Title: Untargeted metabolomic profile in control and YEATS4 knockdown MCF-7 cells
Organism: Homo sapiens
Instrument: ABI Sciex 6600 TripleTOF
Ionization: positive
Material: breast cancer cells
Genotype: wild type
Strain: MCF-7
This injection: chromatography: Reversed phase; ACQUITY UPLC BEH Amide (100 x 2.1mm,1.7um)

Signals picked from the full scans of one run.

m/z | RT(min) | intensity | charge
506.116 | 4.36 | 6.0e3 | 1
359.052 | 4.36 | 5.6e3 | -
435.040 | 4.36 | 4.1e3 | -
206.022 | 4.36 | 4.0e3 | -
330.028 | 4.36 | 3.9e3 | -
254.039 | 4.36 | 3.0e3 | -
419.063 | 4.36 | 2.5e3 | -
246.055 | 4.36 | 2.4e3 | -
540.103 | 4.36 | 2.3e3 | -
566.138 | 4.36 | 2.0e3 | -
61.012 | 4.36 | 2.0e3 | -
401.105 | 4.36 | 1.9e3 | -
522.142 | 4.36 | 1.9e3 | -
451.072 | 4.36 | 1.7e3 | -
490.140 | 4.36 | 1.7e3 | -
288.018 | 4.36 | 1.3e3 | -
753.147 | 4.36 | 1.3e3 | -
346.008 | 4.37 | 1.2e4 | -
102.057 | 4.37 | 6.7e3 | -
270.018 | 4.37 | 6.3e3 | 1
321.090 | 4.37 | 4.8e3 | -
341.094 | 4.37 | 4.6e3 | -
202.051 | 4.37 | 3.1e3 | -
201.167 | 4.37 | 2.8e3 | -
375.077 | 4.37 | 2.6e3 | -
175.124 | 4.37 | 2.5e3 | -
356.043 | 4.37 | 2.1e3 | -
274.985 | 4.37 | 2.1e3 | -
322.067 | 4.37 | 1.7e3 | -
149.611 | 4.37 | 1.4e3 | -
261.983 | 4.37 | 1.3e3 | -
251.010 | 4.37 | 1.3e3 | -
659.200 | 4.37 | 1.3e3 | -
148.048 | 4.38 | 5.5e3 | -
417.085 | 4.38 | 5.4e3 | 1
303.995 | 4.38 | 2.5e3 | -
244.584 | 4.38 | 2.3e3 | -
179.033 | 4.38 | 1.7e3 | -
504.004 | 4.38 | 1.6e3 | -
244.087 | 4.39 | 3.8e3 | -
